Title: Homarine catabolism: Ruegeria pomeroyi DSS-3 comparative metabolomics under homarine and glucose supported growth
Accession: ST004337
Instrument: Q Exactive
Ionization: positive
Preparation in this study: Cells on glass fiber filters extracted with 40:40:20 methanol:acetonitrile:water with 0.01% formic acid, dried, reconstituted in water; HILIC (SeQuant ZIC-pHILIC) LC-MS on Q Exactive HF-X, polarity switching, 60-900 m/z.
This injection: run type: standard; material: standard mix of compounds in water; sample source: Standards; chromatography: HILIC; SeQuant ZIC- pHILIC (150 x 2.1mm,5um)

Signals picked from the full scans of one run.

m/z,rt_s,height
247.054,717,7.1e4
208.093,717,6.4e4
332.562,717,4.1e4
182.048,717,3.1e4
234.108,717,2.6e4
255.029,717,2.5e4
73.533,717,2.4e4
329.280,717,2.4e4
104.347,717,2.2e4
164.038,717,2.1e4
226.756,717,2.0e4
129.074,717,1.8e4
202.000,718,2.7e4
104.051,718,2.2e4
256.227,718,2.0e4
315.301,718,2.0e4
106.077,718,1.9e4
95.050,719,3.4e4
242.223,719,2.6e4
122.027,719,2.4e4
381.076,719,2.0e4
365.105,720,4.5e4
323.076,720,2.5e4
244.191,720,2.3e4
141.037,720,2.1e4
215.088,720,1.9e4
261.033,721,5.5e4
243.026,721,4.7e4
184.058,721,4.1e4
142.086,721,2.1e4
184.002,722,6.6e4
178.059,722,2.7e4
123.011,722,2.6e4
260.038,722,2.4e4
244.060,723,1.2e5
106.053,723,2.8e4
313.993,723,2.7e4
582.061,723,2.4e4
153.091,723,2.4e4
143.082,724,1.5e5
140.082,724,1.4e5
126.066,724,1.4e5
100.087,724,1.3e5
114.067,724,1.3e5
100.051,724,1.3e5
131.082,724,1.1e5
103.051,724,1.1e5
88.051,724,1.1e5
75.100,724,1.1e5
117.114,724,1.1e5
124.087,724,1.1e5
117.103,724,1.1e5
228.069,724,1.1e5
146.093,724,1.0e5
156.077,724,1.0e5
130.050,724,9.9e4
179.035,724,9.8e4
139.123,724,9.7e4
127.087,724,9.7e4
128.082,724,9.0e4
367.094,724,8.8e4
129.066,724,8.7e4
99.092,724,8.4e4
84.056,724,8.2e4
272.143,724,8.1e4
115.123,724,7.6e4
132.077,724,7.3e4
286.249,724,7.1e4
145.097,724,6.9e4
95.044,724,6.8e4
130.061,724,6.4e4
104.107,724,6.4e4
72.045,724,6.2e4
352.260,724,6.0e4
396.395,724,6.0e4
60.067,724,5.9e4
145.986,724,5.4e4
115.051,724,5.0e4
133.061,724,4.6e4
152.082,724,4.3e4
153.077,724,4.3e4
113.046,724,4.2e4
164.007,724,3.8e4
203.034,724,3.8e4
195.123,724,3.6e4
151.097,724,3.6e4
130.123,724,3.5e4
161.129,724,3.5e4
157.097,724,3.5e4
150.103,724,3.3e4
297.192,724,3.3e4
154.044,724,3.2e4
108.057,724,2.7e4
114.055,724,2.6e4
212.074,724,2.4e4
179.126,724,2.3e4
103.956,724,2.3e4
61.068,724,2.2e4
127.050,724,2.1e4
275.091,724,1.9e4
239.051,725,6.6e4
152.057,725,2.1e4
359.037,725,2.0e4
214.011,726,1.1e5
117.045,726,5.1e4
107.061,726,4.4e4
272.052,726,2.3e4
122.024,726,1.9e4
221.113,726,8.3e4
236.073,726,2.0e4
245.062,726,1.9e4
226.754,726,1.8e4
94.546,727,4.9e4
264.975,727,3.4e4
101.024,727,2.0e4
94.029,728,8.3e4
311.996,728,4.3e4
121.076,728,2.0e4
165.030,728,1.9e4
288.029,729,1.1e5
216.985,729,4.4e4
236.017,729,3.9e4
174.998,729,3.5e4
135.055,730,4.4e4
185.056,730,3.8e4
256.004,730,2.4e4
234.022,731,4.4e4
250.998,731,4.4e4
235.056,731,4.2e4
256.965,731,3.5e4
257.999,732,7.1e4
272.980,732,3.1e4
294.962,732,2.0e4
315.991,733,2.6e4
195.003,734,9.8e4
277.043,734,8.2e4
170.033,734,3.0e4
242.043,735,3.2e4
339.264,735,2.2e4
141.139,735,1.8e4
213.976,737,5.9e4
275.036,737,2.6e4
116.002,737,2.5e4
247.003,737,1.9e4
213.087,739,3.1e4
190.011,740,7.5e4
148.112,740,2.1e4
422.036,741,3.6e4
203.956,741,2.2e4
147.984,742,2.0e4
141.000,743,5.8e4
171.005,743,3.2e4
653.043,743,2.7e4
230.248,743,2.3e4
799.067,743,2.0e4
343.154,743,2.0e4
94.546,743,4.8e4
172.008,743,3.6e4
186.076,743,3.6e4
405.010,743,3.6e4
646.039,743,3.0e4
360.180,743,2.4e4
630.067,744,1.5e5
204.087,744,9.9e4
138.055,744,9.7e4
631.061,744,4.0e4
179.054,744,2.1e4
166.050,744,1.8e4
652.042,745,7.0e4
632.057,745,3.0e4
240.142,745,2.5e4
274.034,746,1.1e5
211.038,746,4.6e4
111.040,746,3.8e4
296.016,746,2.7e4
61.062,746,2.2e4
192.988,746,2.1e4
215.088,746,1.9e4
254.990,747,6.0e4
399.144,747,3.4e4
233.008,747,3.2e4
276.031,747,2.8e4
290.012,747,2.5e4
140.107,747,1.9e4
200.042,747,1.9e4
88.076,748,1.5e5
275.028,748,6.0e4
273.994,748,2.6e4
674.024,748,2.4e4
358.004,748,2.3e4
226.757,748,2.1e4
171.138,748,1.9e4
105.996,748,1.8e4
106.053,749,2.2e4
314.014,749,1.9e4
187.038,750,6.1e4
86.097,750,6.0e4
191.994,750,4.0e4
199.181,750,2.3e4
89.035,750,2.1e4
